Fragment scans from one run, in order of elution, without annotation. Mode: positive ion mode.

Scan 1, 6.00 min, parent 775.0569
184.0698[72]
472.2618[53]
478.3217[34]
502.3338[96]
599.4990[97]
623.5056[112]
748.5614[38]
754.8829[30]
772.5871[77]
775.0528[1000]

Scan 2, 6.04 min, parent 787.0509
184.0742[108]
186.0769[23]
478.3501[62]
550.3443[134]
658.9388[15]
787.0518[1000]

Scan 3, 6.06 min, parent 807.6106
86.0990[42]
125.0007[109]
166.0627[21]
184.0737[1000]
184.8559[75]
184.9676[33]
185.0755[363]
497.3417[32]
551.3311[21]
805.0129[183]

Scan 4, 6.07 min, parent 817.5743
184.0736[1000]
185.0762[109]
478.3367[78]
550.3295[130]
645.4730[80]
759.5884[90]
769.4717[93]
806.5684[560]
807.5702[73]
808.5749[76]

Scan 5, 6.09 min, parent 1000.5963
184.0732[104]
806.5679[1000]
1000.5970[170]

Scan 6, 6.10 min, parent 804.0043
124.9993[66]
184.0728[1000]
185.0774[129]
782.5734[143]
782.6107[69]
783.5668[149]
783.5871[95]
784.5574[40]
784.5909[151]
801.0350[32]

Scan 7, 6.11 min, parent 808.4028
125.0002[41]
184.0736[1000]
185.0765[224]
186.0783[66]
806.0143[52]

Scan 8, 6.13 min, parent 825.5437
184.0719[1000]
185.0750[164]
642.5550[72]
825.5314[306]

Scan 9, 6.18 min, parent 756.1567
125.0009[64]
184.0751[1000]
184.0966[52]

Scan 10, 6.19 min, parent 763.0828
125.0038[68]
127.0079[44]
184.0726[1000]
185.0761[415]
186.0766[474]
187.0806[121]
188.0803[53]

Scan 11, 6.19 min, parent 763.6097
125.0006[92]
184.0727[1000]
185.0748[578]
186.0782[798]
187.0775[311]
187.0902[100]

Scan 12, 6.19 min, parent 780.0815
184.0736[626]
184.0882[531]
185.0770[519]
758.5681[1000]
759.5694[779]
759.5926[300]
760.5551[100]
760.5680[451]
760.5921[300]

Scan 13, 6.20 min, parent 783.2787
86.0985[25]
125.0002[50]
184.0732[1000]
185.0755[29]
780.0776[32]

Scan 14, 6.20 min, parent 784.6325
124.9999[38]
184.0734[1000]
185.0761[299]
186.0774[113]
782.0870[50]

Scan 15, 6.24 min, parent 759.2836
86.0993[28]
125.0014[57]
184.0750[1000]
756.1675[22]

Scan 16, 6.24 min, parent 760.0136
86.0997[30]
125.0014[67]
184.0747[1000]
185.0771[236]
757.1600[47]

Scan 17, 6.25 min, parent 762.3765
125.0014[69]
166.0652[25]
184.0744[1000]
185.0777[412]
186.0785[325]
187.0807[50]
759.1575[25]
759.5782[106]

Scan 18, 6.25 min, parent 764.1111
184.0753[22]
623.5029[1000]

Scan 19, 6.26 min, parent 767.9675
124.9995[66]
166.0573[24]
184.0740[1000]
185.0766[154]
624.5036[159]
625.5250[115]
626.5166[761]
758.5660[620]
758.5937[93]
759.5759[834]

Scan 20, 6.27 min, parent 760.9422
86.0987[23]
125.0006[52]
184.0740[1000]
185.0766[387]
186.0780[164]
758.1657[68]

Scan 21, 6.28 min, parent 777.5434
184.0738[290]
185.0746[88]
186.0782[68]
478.3290[126]
502.3267[133]
575.4995[112]
636.5092[31]
649.4257[39]
761.5876[119]
777.5459[1000]

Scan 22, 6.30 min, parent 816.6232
125.0007[32]
184.0740[603]
504.3438[33]
675.4454[25]
675.5414[22]
758.5693[1000]
808.5828[166]

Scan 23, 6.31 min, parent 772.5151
124.9973[101]
184.0723[1000]
185.0994[154]
313.2704[180]
385.2704[332]
388.2591[744]
390.2956[134]
581.5380[163]
599.5011[304]
599.5270[166]

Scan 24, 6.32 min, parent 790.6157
125.0008[26]
184.0735[1000]
550.3267[41]
649.5191[945]
788.0750[44]

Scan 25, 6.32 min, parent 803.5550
184.0730[293]
220.1713[9]
478.3313[27]
502.3247[201]
504.3488[95]
649.5152[282]
662.4683[31]
803.5582[1000]

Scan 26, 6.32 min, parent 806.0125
124.9981[62]
184.0745[1000]
622.4913[162]
623.4989[232]
746.4766[254]
747.5704[203]
784.5901[156]
784.6013[253]
785.5843[981]

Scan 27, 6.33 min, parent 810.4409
125.0008[32]
184.0733[1000]
185.0760[225]
186.0779[64]
807.0323[23]
808.0517[30]

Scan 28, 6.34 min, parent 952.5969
184.0735[139]
758.5685[1000]
952.5945[224]

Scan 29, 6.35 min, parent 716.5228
184.0731[109]
575.5021[1000]
716.5327[651]

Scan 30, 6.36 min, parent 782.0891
124.9993[163]
184.0736[1000]
185.0765[51]
722.4833[40]

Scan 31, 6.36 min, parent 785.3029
86.0978[25]
125.0005[63]
184.0734[1000]
185.0761[47]
782.0881[32]

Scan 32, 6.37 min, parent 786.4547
125.0005[35]
184.0737[1000]
185.0767[279]
186.0779[91]
784.0939[42]

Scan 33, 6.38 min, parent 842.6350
184.0732[245]
784.5833[1000]

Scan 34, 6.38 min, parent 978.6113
184.0724[125]
784.5837[1000]
978.6125[187]

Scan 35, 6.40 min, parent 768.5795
184.0730[187]
185.0763[17]
579.5337[471]
625.5190[15]
626.5159[44]
627.5254[258]
751.5468[32]
768.5800[1000]

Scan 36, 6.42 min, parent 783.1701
86.0985[29]
125.0007[43]
184.0732[1000]

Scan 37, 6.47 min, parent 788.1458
125.0011[51]
184.0741[1000]
185.0774[298]
186.0788[250]
526.3314[50]
729.4836[42]
729.5104[36]
766.5689[41]
773.5926[34]
785.1190[35]

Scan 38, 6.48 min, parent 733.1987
86.0987[24]
125.0009[71]
184.0739[1000]
185.0770[171]
714.5890[27]
731.6033[110]

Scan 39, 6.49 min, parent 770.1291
125.0008[59]
184.0743[1000]
185.0786[67]
186.0760[47]
478.3209[31]
480.3425[87]
502.3243[32]
527.3298[43]
601.5190[159]
742.5645[38]

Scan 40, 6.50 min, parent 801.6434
125.0025[59]
184.0738[1000]
185.0758[44]
186.0804[37]
219.1736[76]
552.3483[32]
742.5828[93]
743.5782[912]
792.5808[71]
792.6072[42]

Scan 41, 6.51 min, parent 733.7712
125.0008[28]
184.0739[1000]
185.0767[338]
186.0779[140]
715.5987[38]

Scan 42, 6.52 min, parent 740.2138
125.0011[28]
184.0744[1000]
185.0762[316]
186.0797[109]

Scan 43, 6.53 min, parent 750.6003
184.0732[208]
364.2605[306]
365.2636[356]
366.2674[174]
385.2733[498]
386.2769[1000]
387.2798[719]
509.2832[57]
609.5146[542]
732.5195[60]

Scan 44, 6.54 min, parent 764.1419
184.0745[177]
185.0775[39]
570.5240[163]
579.5330[1000]
705.4787[136]
736.4904[69]
742.5724[162]

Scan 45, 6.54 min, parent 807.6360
125.0017[18]
184.0732[666]
185.0759[51]
624.5044[40]
666.5553[17]
748.4905[50]
789.6228[19]
805.0530[14]
807.6285[1000]

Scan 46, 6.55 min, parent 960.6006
184.0737[117]
766.5710[1000]
768.5977[39]
960.6000[251]

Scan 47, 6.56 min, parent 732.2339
86.1006[25]
124.9979[43]
184.0732[1000]
185.0777[49]
713.5917[30]

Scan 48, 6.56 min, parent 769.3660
86.0989[22]
124.9998[51]
184.0736[1000]
185.0760[102]
767.1848[23]

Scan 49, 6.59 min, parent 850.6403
125.0026[35]
125.0219[26]
184.0730[760]
792.5908[1000]
818.5842[111]
818.6064[67]
850.6302[957]

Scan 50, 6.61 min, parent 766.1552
184.0706[429]
185.0668[78]
185.0791[115]
185.0966[58]
186.0786[283]
186.0910[97]
188.0803[78]
579.5387[172]
580.5375[672]
625.5310[1000]

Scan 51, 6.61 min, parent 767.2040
125.0009[122]
184.0734[895]
185.0755[49]
341.3083[167]
478.3261[26]
581.5388[58]
625.5243[1000]
626.5223[620]

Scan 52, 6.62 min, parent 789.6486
184.0730[460]
185.0737[15]
419.2985[11]
437.3168[181]
604.5453[12]
771.6396[56]
771.6700[10]
787.1150[46]
787.1427[10]
789.6410[1000]

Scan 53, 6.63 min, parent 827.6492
124.9990[19]
184.0729[230]
768.6069[9]
769.5978[161]
809.6597[102]
827.6556[1000]

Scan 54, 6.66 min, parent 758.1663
125.0002[42]
184.0732[1000]
739.6093[28]

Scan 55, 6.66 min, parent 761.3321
86.0986[26]
125.0006[51]
184.0738[1000]
185.0762[68]
758.1713[24]
759.1758[22]

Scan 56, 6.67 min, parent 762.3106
86.0987[24]
125.0005[57]
184.0737[1000]
185.0767[197]
186.0778[30]
759.1684[22]

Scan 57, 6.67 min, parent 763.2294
86.0988[26]
125.0002[51]
184.0737[1000]
185.0770[302]
186.0784[120]
760.1776[28]

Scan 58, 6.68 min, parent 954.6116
184.0736[131]
760.5833[1000]
954.6124[167]

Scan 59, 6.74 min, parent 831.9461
184.0731[1000]
185.0773[212]
186.0769[99]
648.5832[170]
689.4473[57]
772.5643[136]
773.5892[91]
810.5787[185]
810.6049[402]
811.5986[368]

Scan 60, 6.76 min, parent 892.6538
184.0730[144]
506.3440[25]
608.3346[56]
832.5776[33]
834.5934[1000]
834.6387[84]

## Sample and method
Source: Homo sapiens
Material: plasma
Method: QTOF positive mode
Dataset: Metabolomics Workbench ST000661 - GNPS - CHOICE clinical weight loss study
